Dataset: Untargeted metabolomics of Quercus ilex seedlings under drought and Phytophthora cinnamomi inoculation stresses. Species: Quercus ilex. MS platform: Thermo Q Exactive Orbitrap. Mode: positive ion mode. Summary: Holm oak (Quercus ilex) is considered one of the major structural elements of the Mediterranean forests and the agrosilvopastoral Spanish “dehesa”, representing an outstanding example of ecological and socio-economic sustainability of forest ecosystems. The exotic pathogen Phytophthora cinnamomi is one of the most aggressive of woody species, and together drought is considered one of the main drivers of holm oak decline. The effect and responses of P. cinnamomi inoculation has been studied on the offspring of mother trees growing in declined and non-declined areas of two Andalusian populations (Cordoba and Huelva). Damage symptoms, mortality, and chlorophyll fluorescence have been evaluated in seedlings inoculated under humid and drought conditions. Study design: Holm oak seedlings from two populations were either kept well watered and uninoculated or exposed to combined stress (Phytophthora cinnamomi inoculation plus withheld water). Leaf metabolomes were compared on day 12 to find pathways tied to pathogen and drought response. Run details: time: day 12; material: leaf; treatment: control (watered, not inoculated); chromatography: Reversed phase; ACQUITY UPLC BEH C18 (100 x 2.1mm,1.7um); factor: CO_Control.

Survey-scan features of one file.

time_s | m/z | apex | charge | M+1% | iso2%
170 | 447.0914 | 1.8e6 | 1 | 24 | -
170 | 753.1652 | 2.0e6 | 1 | 41 | 12
171 | 169.0492 | 3.1e6 | 1 | 8 | -
172 | 635.0870 | 1.7e6 | 1 | 27 | 7
172 | 374.1439 | 2.0e6 | 1 | 16 | -
172 | 344.0971 | 2.9e6 | 1 | 15 | -
173 | 167.0675 | 3.3e6 | 1 | 8 | -
173 | 127.0751 | 2.3e6 | 1 | 7 | -
173 | 145.0857 | 5.7e6 | 1 | 8 | -
175 | 213.0754 | 2.2e6 | 1 | 12 | -
178 | 303.1046 | 2.8e6 | 1 | 13 | -
178 | 883.2064 | 2.0e6 | 1 | 52 | 17
178 | 298.1493 | 1.4e6 | 1 | 14 | -
179 | 368.0971 | 9.3e6 | 1 | 18 | 3
179 | 157.0833 | 5.7e6 | 1 | 7 | -
179 | 595.1437 | 3.1e6 | 1 | 35 | 8
180 | 102.9700 | 1.6e6 | - | - | -
180 | 377.1412 | 1.5e6 | 1 | 18 | -
181 | 332.1334 | 3.3e6 | 1 | 16 | -
181 | 440.1334 | 2.4e6 | 1 | 27 | -
181 | 102.9700 | 1.8e6 | - | - | -
181 | 409.1459 | 1.8e6 | 1 | 18 | -
182 | 129.0544 | 4.7e6 | - | - | -
182 | 384.1143 | 2.5e6 | 1 | 14 | -
182 | 102.1275 | 2.2e6 | 1 | 8 | -
182 | 465.1574 | 1.9e6 | 1 | 17 | -
183 | 591.1488 | 2.7e6 | 1 | 36 | 9
183 | 421.1122 | 2.3e6 | - | - | -
183 | 151.0387 | 2.1e6 | 1 | 10 | -
184 | 601.1306 | 4.6e6 | 1 | 32 | 8
184 | 427.1017 | 3.2e6 | 1 | 23 | -
184 | 577.1332 | 2.2e6 | - | - | -
184 | 347.1306 | 2.1e6 | 1 | 15 | -
184 | 139.0387 | 4.2e6 | - | - | -
184 | 127.1115 | 1.5e6 | - | - | -
185 | 330.1178 | 4.0e6 | 1 | 16 | -
186 | 229.1066 | 1.8e6 | 1 | 11 | -
186 | 249.1228 | 2.4e6 | 1 | 15 | -
187 | 867.2114 | 4.8e6 | 1 | 46 | 14
187 | 465.1019 | 3.9e6 | 1 | 22 | -
187 | 167.0700 | 1.5e6 | - | - | -
188 | 132.0805 | 4.8e6 | - | - | -
188 | 367.1493 | 4.1e6 | 1 | 21 | -
188 | 102.9700 | 1.9e6 | - | - | -
188 | 117.0570 | 1.6e6 | - | - | -
188 | 118.0648 | 4.7e6 | 1 | 11 | -
188 | 272.1963 | 3.6e6 | 1 | 15 | -
188 | 196.0026 | 3.6e6 | - | - | -
188 | 134.9962 | 2.7e6 | - | - | -
188 | 159.0914 | 6.6e6 | 1 | 11 | -
188 | 118.9788 | 3.2e6 | - | - | -
188 | 206.0942 | 2.8e6 | - | - | -
188 | 130.0646 | 1.9e6 | - | - | -
188 | 170.0596 | 1.8e6 | - | - | -
188 | 143.0725 | 1.5e6 | - | - | -
188 | 146.0598 | 8.5e6 | - | - | -
188 | 144.0805 | 4.6e6 | - | - | -
188 | 409.1863 | 3.5e6 | 1 | 23 | -
189 | 589.2018 | 1.8e6 | 1 | 31 | -
189 | 231.1698 | 2.5e6 | 1 | 11 | -
189 | 141.0543 | 1.6e6 | - | - | -
189 | 783.2384 | 3.6e6 | 1 | 46 | 12
190 | 674.2222 | 1.7e6 | 1 | 36 | -
191 | 421.1673 | 4.6e6 | 1 | 18 | 4
191 | 427.1204 | 1.8e6 | 1 | 18 | -
191 | 374.1439 | 4.6e6 | 1 | 18 | -
191 | 243.0859 | 2.1e6 | 1 | 12 | -
193 | 102.0911 | 5.4e6 | - | - | -
193 | 192.0652 | 3.8e6 | - | - | -
194 | 289.1253 | 2.6e6 | 1 | 12 | -
194 | 567.1813 | 1.5e6 | 1 | 28 | -
194 | 601.1306 | 6.2e6 | 1 | 34 | 8
194 | 156.1016 | 2.9e6 | 1 | 10 | -
195 | 578.1396 | 1.7e6 | - | - | -
195 | 206.1748 | 6.8e6 | 1 | 12 | -
195 | 127.0387 | 5.3e6 | - | - | -
195 | 188.1641 | 4.2e6 | - | - | -
195 | 234.2060 | 3.9e6 | 1 | 15 | -
195 | 539.1863 | 2.5e6 | 1 | 25 | -
195 | 577.1331 | 2.5e6 | - | - | -
195 | 171.1376 | 2.4e6 | 1 | 11 | -
195 | 418.1681 | 1.9e6 | - | - | -
195 | 396.2586 | 1.4e6 | 1 | 17 | -
196 | 211.1301 | 7.9e6 | 1 | 11 | -
196 | 129.0544 | 4.0e6 | - | - | -
196 | 107.0853 | 3.2e6 | - | - | -
196 | 109.1010 | 2.3e6 | 1 | 11 | -
196 | 465.1571 | 5.2e6 | 1 | 20 | 4
196 | 373.1825 | 1.6e6 | 1 | 19 | -
197 | 134.9962 | 2.7e6 | - | - | -
197 | 165.0543 | 1.7e6 | 1 | 10 | -
197 | 247.0596 | 2.2e6 | 1 | 13 | -
198 | 157.0832 | 2.3e6 | - | - | -
199 | 361.1099 | 6.9e6 | 1 | 14 | 3
199 | 185.0778 | 3.5e6 | 1 | 7 | -
199 | 356.1545 | 1.8e6 | 1 | 12 | -
199 | 384.1857 | 1.5e6 | 1 | 15 | -
199 | 87.0803 | 4.4e6 | - | - | -
200 | 333.1151 | 5.1e6 | 1 | 13 | -
200 | 144.0806 | 3.9e6 | - | - | -
200 | 374.1439 | 2.5e6 | 1 | 18 | -
200 | 257.0627 | 1.7e6 | 1 | 10 | -
201 | 328.1597 | 1.7e6 | 1 | 13 | -
201 | 127.1115 | 1.4e6 | - | - | -
202 | 251.0887 | 6.6e6 | 1 | 11 | -
202 | 405.0997 | 1.7e6 | 1 | 14 | -
202 | 211.0963 | 1.6e6 | 1 | 12 | -
202 | 137.0595 | 2.7e6 | 1 | 8 | -
203 | 243.0861 | 7.0e6 | 1 | 12 | -
203 | 311.1597 | 6.0e6 | 1 | 17 | -
203 | 265.0679 | 2.6e6 | 1 | 12 | -
203 | 134.9962 | 2.8e6 | - | - | -
203 | 212.0550 | 1.5e6 | 1 | 10 | -
204 | 539.1863 | 1.9e6 | 1 | 27 | -
204 | 307.1681 | 4.5e6 | 1 | 13 | 4
205 | 377.1412 | 4.5e6 | 1 | 14 | 5
205 | 421.1672 | 3.0e6 | 1 | 17 | -
205 | 209.1533 | 2.5e6 | 1 | 14 | -
205 | 373.1826 | 2.3e6 | 1 | 17 | -
205 | 429.2088 | 2.0e6 | 1 | 19 | -
205 | 495.1676 | 9.4e6 | 1 | 19 | 4
205 | 116.9857 | 7.3e6 | 1 | 3 | -
205 | 391.1204 | 1.9e6 | 1 | 15 | -
206 | 302.1230 | 1.3e7 | 1 | 13 | 2
206 | 324.1049 | 5.9e6 | 1 | 14 | -
206 | 136.0731 | 3.3e6 | 1 | 7 | -
206 | 427.1204 | 1.8e6 | 1 | 18 | -
206 | 149.0119 | 3.7e6 | - | - | -
206 | 134.9962 | 2.9e6 | - | - | -
207 | 593.1280 | 3.1e6 | 1 | 33 | -
207 | 123.0433 | 2.6e6 | - | - | -
207 | 211.0573 | 3.5e6 | 1 | 8 | -
207 | 123.0436 | 1.4e7 | - | - | -
207 | 867.2116 | 6.8e6 | 1 | 53 | 18
207 | 281.0990 | 4.5e6 | 1 | 11 | -
208 | 674.2221 | 4.8e6 | - | - | -
208 | 347.1808 | 2.9e6 | 1 | 17 | -
208 | 402.1541 | 2.2e6 | 1 | 27 | -
208 | 548.2120 | 1.7e6 | 1 | 35 | -
208 | 137.0594 | 2.3e6 | - | - | -
209 | 307.1678 | 3.9e6 | - | - | -
209 | 312.0550 | 2.9e6 | - | - | -
209 | 347.1306 | 2.5e6 | - | - | -
209 | 391.0104 | 1.9e6 | 1 | 18 | -
209 | 675.2258 | 1.9e6 | - | - | -
209 | 124.0470 | 1.9e6 | - | - | -
209 | 169.0492 | 1.9e6 | 1 | 13 | -
209 | 258.1696 | 6.6e6 | 1 | 14 | -
209 | 290.0734 | 5.8e6 | - | - | -
209 | 307.0998 | 3.0e6 | - | - | -
209 | 121.0645 | 2.4e6 | 1 | 15 | -
209 | 288.7558 | 2.4e6 | - | - | -
209 | 455.0982 | 2.2e6 | 1 | 19 | -
209 | 634.0755 | 1.7e6 | - | - | -
209 | 213.1118 | 1.1e7 | 1 | 13 | -
209 | 165.0543 | 7.7e6 | 1 | 11 | -
209 | 153.0543 | 6.2e6 | 1 | 11 | -
209 | 273.0754 | 5.7e6 | 1 | 18 | -
209 | 87.0802 | 4.2e6 | - | - | -
209 | 149.0118 | 1.9e6 | - | - | -
210 | 579.1488 | 9.7e6 | 1 | 30 | -
210 | 72.7703 | 2.9e6 | - | - | -
210 | 119.0489 | 2.4e6 | 1 | 16 | -
210 | 151.0386 | 2.1e6 | 1 | 11 | -
210 | 235.0934 | 1.7e6 | - | - | -
210 | 503.1905 | 1.7e6 | 1 | 33 | -
210 | 175.1186 | 5.3e6 | 1 | 6 | -
210 | 118.0860 | 5.2e6 | - | - | -
210 | 391.1568 | 4.3e6 | 1 | 16 | -
210 | 317.1015 | 4.1e6 | 1 | 20 | -
210 | 354.1173 | 2.0e6 | 1 | 20 | -
210 | 156.1016 | 2.9e6 | 1 | 7 | -
210 | 111.0438 | 2.7e6 | - | - | -
210 | 288.7486 | 2.4e6 | - | - | -
210 | 293.4515 | 2.4e6 | - | - | -
210 | 391.1205 | 1.5e6 | - | - | -
211 | 339.1068 | 1.1e7 | 1 | 18 | -
211 | 629.1857 | 2.0e6 | 1 | 37 | -
211 | 384.1644 | 3.2e6 | - | - | -
212 | 361.0885 | 3.7e6 | 1 | 20 | -
212 | 169.1219 | 1.5e6 | - | - | -
212 | 488.2330 | 1.5e6 | 1 | 28 | -
212 | 227.1249 | 4.6e6 | 1 | 13 | -
212 | 346.1852 | 2.5e6 | 1 | 23 | -
212 | 460.2016 | 2.3e6 | 1 | 21 | -
212 | 187.1325 | 1.9e6 | - | - | -
212 | 318.1542 | 5.5e6 | 1 | 16 | -
212 | 179.0699 | 4.5e6 | 1 | 11 | -
212 | 132.9580 | 2.5e6 | - | - | -
212 | 285.0939 | 1.7e6 | 1 | 12 | -
213 | 331.1018 | 4.9e6 | 1 | 18 | -
213 | 323.1095 | 4.0e6 | 1 | 17 | -
213 | 305.0650 | 2.5e6 | 1 | 17 | -
213 | 443.1751 | 1.7e6 | 1 | 21 | -
213 | 137.0595 | 3.9e6 | 1 | 10 | -
213 | 261.1304 | 1.7e6 | 1 | 11 | -
215 | 415.1203 | 3.2e6 | 1 | 17 | -
215 | 175.1186 | 6.1e6 | 1 | 7 | -
215 | 395.1441 | 4.1e6 | 1 | 21 | -
215 | 507.1675 | 3.8e6 | 1 | 20 | 8
215 | 163.0750 | 2.6e6 | 1 | 12 | -
215 | 131.0489 | 1.5e6 | 1 | 12 | -
216 | 227.0910 | 5.2e6 | 1 | 12 | -
216 | 361.1099 | 3.9e6 | 1 | 15 | -
216 | 213.0754 | 2.1e6 | 1 | 11 | -
217 | 134.9962 | 3.3e6 | - | - | -
217 | 374.1439 | 5.0e6 | 1 | 16 | -
217 | 548.1754 | 2.1e6 | 1 | 29 | -
217 | 347.1307 | 1.7e6 | 1 | 15 | -
217 | 339.1546 | 1.6e6 | 1 | 20 | -
218 | 395.1307 | 1.5e6 | 1 | 16 | -
218 | 133.0645 | 1.5e6 | 1 | 10 | -
218 | 435.1466 | 3.4e6 | 1 | 17 | -
218 | 325.1251 | 2.4e6 | 1 | 15 | -
219 | 563.1540 | 1.0e7 | 1 | 34 | 7
219 | 581.1645 | 5.1e6 | 1 | 35 | 7
219 | 213.1119 | 1.5e6 | 1 | 12 | -
219 | 427.1568 | 1.6e6 | 1 | 19 | -
220 | 442.1490 | 2.4e6 | 1 | 28 | -
220 | 357.2854 | 3.3e6 | 1 | 21 | -
221 | 167.0700 | 5.5e6 | 1 | 9 | -
221 | 207.0624 | 1.5e6 | - | - | -
222 | 227.1248 | 1.7e6 | 1 | 10 | -
222 | 315.0705 | 3.1e6 | 1 | 15 | -
222 | 427.0840 | 2.0e6 | 1 | 17 | -
222 | 305.0651 | 2.8e6 | 1 | 16 | -
222 | 209.1143 | 1.6e6 | 1 | 10 | -
222 | 429.2088 | 1.6e6 | - | - | -
223 | 595.1437 | 4.5e6 | 1 | 31 | 8
223 | 115.0752 | 1.8e6 | - | - | -
223 | 169.0492 | 5.4e6 | 1 | 9 | -
223 | 165.0907 | 2.9e6 | 1 | 12 | -
223 | 441.1359 | 2.1e6 | 1 | 20 | -
223 | 101.0595 | 1.5e6 | - | - | -
224 | 259.1649 | 3.3e6 | 1 | 13 | -
224 | 375.1068 | 2.0e6 | 1 | 21 | -
224 | 342.1754 | 5.5e6 | 1 | 14 | -
224 | 370.2066 | 2.1e6 | - | - | -
225 | 425.1047 | 9.2e6 | 1 | 20 | 3
225 | 107.0489 | 6.4e6 | 1 | 7 | -
225 | 227.0910 | 6.3e6 | 1 | 13 | 5
225 | 209.0806 | 1.1e7 | 1 | 11 | -
225 | 420.1494 | 8.1e6 | 1 | 18 | 4
225 | 221.0781 | 7.1e6 | 1 | 9 | -
225 | 385.1122 | 6.5e6 | 1 | 19 | 3
225 | 199.0962 | 4.7e6 | 1 | 11 | -
225 | 243.1699 | 2.8e6 | 1 | 12 | -
225 | 244.1540 | 2.3e6 | 1 | 13 | -
225 | 188.0928 | 1.7e6 | - | - | -
225 | 507.1677 | 1.6e6 | 1 | 20 | -
225 | 265.1518 | 1.6e6 | - | - | -
226 | 346.1491 | 2.1e6 | - | - | -
226 | 351.1045 | 2.1e6 | 1 | 18 | -
226 | 883.2066 | 1.9e6 | 1 | 49 | 13
226 | 162.0547 | 4.3e6 | - | - | -
226 | 154.0860 | 3.4e6 | 1 | 9 | -
226 | 294.1784 | 2.8e6 | 1 | 15 | -
226 | 272.1964 | 2.4e6 | 1 | 16 | -
226 | 144.0439 | 1.6e6 | - | - | -
227 | 134.9962 | 3.5e6 | - | - | -
227 | 304.1387 | 8.0e6 | 1 | 13 | -
227 | 281.1491 | 3.6e6 | 1 | 15 | -
227 | 429.2088 | 2.3e6 | 1 | 21 | -
227 | 262.2009 | 1.6e6 | 1 | 12 | -
227 | 326.1205 | 3.3e6 | 1 | 14 | -
227 | 137.0595 | 3.2e6 | 1 | 10 | -
227 | 123.0438 | 2.1e6 | 1 | 8 | -
227 | 601.1307 | 1.6e6 | 1 | 29 | -
228 | 507.1102 | 1.1e7 | 1 | 22 | 6
228 | 457.1909 | 4.8e6 | 1 | 20 | 4
228 | 485.1281 | 3.5e6 | 1 | 22 | -
228 | 502.1547 | 2.4e6 | 1 | 24 | -
229 | 391.1568 | 5.2e6 | 1 | 16 | -
229 | 344.1335 | 2.8e6 | 1 | 18 | -
229 | 315.0706 | 2.0e6 | 1 | 15 | -
229 | 165.0544 | 4.5e6 | 1 | 9 | -
229 | 443.1517 | 3.8e6 | 1 | 22 | -
229 | 217.0968 | 1.9e6 | 1 | 11 | -
230 | 191.1427 | 1.0e7 | 1 | 13 | -
230 | 267.1563 | 5.6e6 | 1 | 15 | -
230 | 153.0907 | 4.4e6 | 1 | 9 | -
230 | 349.0889 | 3.6e6 | 1 | 16 | -
230 | 147.0438 | 3.6e6 | 1 | 10 | -
230 | 173.1322 | 2.3e6 | 1 | 15 | -
230 | 263.1250 | 2.0e6 | 1 | 14 | -
230 | 213.1119 | 1.6e6 | 1 | 13 | -
230 | 205.1221 | 7.8e6 | 1 | 14 | -
230 | 223.1325 | 3.5e6 | 1 | 15 | -
231 | 114.0912 | 1.8e6 | - | - | -
231 | 229.1406 | 2.4e6 | 1 | 13 | -
232 | 199.0574 | 5.6e6 | 1 | 7 | -
232 | 509.1833 | 3.0e6 | 1 | 20 | -
232 | 167.0701 | 2.5e6 | 1 | 11 | -
232 | 229.1067 | 1.8e6 | 1 | 11 | -
232 | 251.0886 | 1.8e6 | 1 | 12 | -
232 | 151.1115 | 2.0e6 | 1 | 13 | -
232 | 211.0963 | 1.5e6 | 1 | 13 | -
232 | 309.0576 | 2.4e6 | 1 | 13 | -
233 | 261.0866 | 2.8e6 | 1 | 12 | -
233 | 305.0652 | 1.8e6 | 1 | 17 | -
233 | 135.1166 | 1.1e7 | 1 | 10 | -
233 | 867.2118 | 8.5e6 | 1 | 48 | 16
233 | 222.0758 | 7.5e6 | 1 | 11 | -
233 | 211.1301 | 7.2e6 | 1 | 10 | -
233 | 406.1102 | 6.9e6 | 1 | 19 | 3
233 | 107.0853 | 5.6e6 | 1 | 8 | -
233 | 371.1670 | 3.3e6 | 1 | 18 | -
233 | 171.1376 | 2.8e6 | 1 | 11 | -
233 | 491.1727 | 2.4e6 | 1 | 23 | 82
234 | 116.9857 | 1.0e7 | - | - | -
234 | 227.1249 | 4.1e6 | 1 | 10 | -
234 | 317.1015 | 2.8e6 | 1 | 19 | -
234 | 209.0806 | 2.7e6 | 1 | 12 | -
234 | 187.1325 | 2.2e6 | 1 | 10 | -
235 | 373.1827 | 4.0e6 | - | - | -
235 | 156.1017 | 2.7e6 | 1 | 9 | -
235 | 505.2247 | 1.8e6 | 1 | 29 | -
235 | 179.0336 | 1.9e6 | - | - | -
236 | 435.1464 | 2.0e6 | 1 | 16 | -
236 | 315.0706 | 9.0e6 | 1 | 15 | 3
236 | 441.1361 | 7.9e6 | 1 | 19 | 3
236 | 288.2165 | 3.5e6 | 1 | 15 | -
236 | 260.1853 | 3.1e6 | 1 | 16 | -
236 | 225.1481 | 2.2e6 | 1 | 15 | -
236 | 429.2089 | 4.9e6 | 1 | 21 | 4
236 | 209.1145 | 3.6e6 | 1 | 10 | -
236 | 134.9962 | 3.5e6 | - | - | -
236 | 153.0179 | 3.4e6 | 1 | 8 | -
236 | 171.0285 | 1.7e6 | - | - | -
237 | 425.1412 | 2.1e6 | 1 | 18 | -
237 | 385.1099 | 1.7e6 | 1 | 16 | -
237 | 462.2326 | 2.0e6 | 1 | 21 | -
237 | 472.1443 | 1.7e6 | 1 | 25 | -
238 | 449.1623 | 9.6e6 | 1 | 20 | 4
238 | 388.1596 | 6.9e6 | 1 | 18 | 3
238 | 467.1881 | 6.2e6 | 1 | 23 | 4
238 | 477.0996 | 5.2e6 | 1 | 22 | 4
238 | 281.1468 | 2.6e6 | 1 | 13 | -
238 | 259.1649 | 2.2e6 | 1 | 13 | -
238 | 521.1832 | 1.8e6 | 1 | 25 | -
238 | 131.0701 | 4.9e6 | 1 | 7 | -
238 | 177.0754 | 1.7e6 | - | - | -
238 | 194.1021 | 1.4e6 | - | - | -
239 | 731.1598 | 6.6e6 | 1 | 42 | 11
239 | 441.0810 | 4.5e6 | 1 | 22 | 4
239 | 503.2090 | 2.1e6 | 1 | 22 | -
240 | 438.1023 | 2.8e6 | 1 | 24 | -
240 | 405.1726 | 2.0e6 | 1 | 17 | -
240 | 403.1568 | 2.0e6 | 1 | 17 | -
240 | 349.0889 | 6.2e6 | 1 | 16 | -
240 | 134.9962 | 3.5e6 | - | - | -
240 | 451.1226 | 2.7e6 | 1 | 22 | -
241 | 185.0806 | 1.3e7 | 1 | 10 | -
241 | 347.1331 | 3.5e6 | 1 | 17 | -
241 | 171.1376 | 1.8e6 | 1 | 11 | -
241 | 369.1151 | 1.6e6 | 1 | 20 | -
241 | 165.0543 | 1.5e6 | - | - | -
241 | 439.1227 | 5.6e6 | 1 | 20 | -
241 | 581.1645 | 3.6e6 | 1 | 34 | 9
241 | 421.1121 | 3.4e6 | 1 | 22 | -
241 | 305.1566 | 2.3e6 | 1 | 13 | -
241 | 109.1010 | 2.2e6 | - | - | -
241 | 461.1046 | 1.9e6 | 1 | 22 | -
241 | 427.1933 | 1.7e6 | 1 | 23 | -
241 | 281.0992 | 1.0e7 | 1 | 13 | -
242 | 259.1172 | 3.1e6 | 1 | 14 | -
242 | 167.0701 | 1.7e6 | - | - | -
242 | 317.1015 | 2.2e6 | 1 | 20 | -
242 | 457.1908 | 5.6e6 | 1 | 18 | 4
242 | 231.1124 | 5.4e6 | 1 | 15 | -
242 | 474.2173 | 4.8e6 | 1 | 21 | -
242 | 261.0866 | 4.0e6 | 1 | 14 | -
242 | 147.0438 | 2.9e6 | 1 | 10 | -
242 | 439.1803 | 2.5e6 | 1 | 19 | -
242 | 188.0703 | 2.0e6 | 1 | 11 | -
243 | 371.1670 | 3.7e6 | 1 | 16 | -
243 | 521.1832 | 1.7e6 | 1 | 16 | -
243 | 227.1248 | 1.7e6 | - | - | -
243 | 156.1017 | 1.4e7 | 1 | 8 | -
243 | 129.0543 | 3.3e6 | - | - | -
244 | 169.1220 | 1.5e6 | - | - | -
244 | 351.1546 | 7.4e6 | 1 | 18 | -
244 | 204.1592 | 6.2e6 | 1 | 10 | -
244 | 151.1115 | 5.8e6 | 1 | 10 | -
244 | 193.0858 | 4.2e6 | 1 | 11 | -
244 | 403.1017 | 3.5e6 | 1 | 23 | -
244 | 649.2117 | 1.7e6 | 1 | 36 | -
244 | 209.1145 | 7.4e6 | 1 | 10 | -
244 | 391.1568 | 4.1e6 | 1 | 13 | -
244 | 232.1903 | 3.4e6 | 1 | 14 | -
244 | 133.1009 | 3.1e6 | 1 | 10 | -
244 | 197.0807 | 2.9e6 | 1 | 10 | -
244 | 395.1306 | 2.8e6 | 1 | 17 | -
244 | 123.1166 | 2.4e6 | 1 | 10 | -
244 | 381.1150 | 2.3e6 | 1 | 19 | -
244 | 434.1650 | 2.3e6 | 1 | 17 | -
244 | 209.0806 | 2.2e6 | 1 | 11 | -
244 | 399.1276 | 1.5e6 | 1 | 18 | -
244 | 207.1377 | 4.6e6 | 1 | 14 | -
244 | 225.1481 | 4.5e6 | 1 | 14 | -
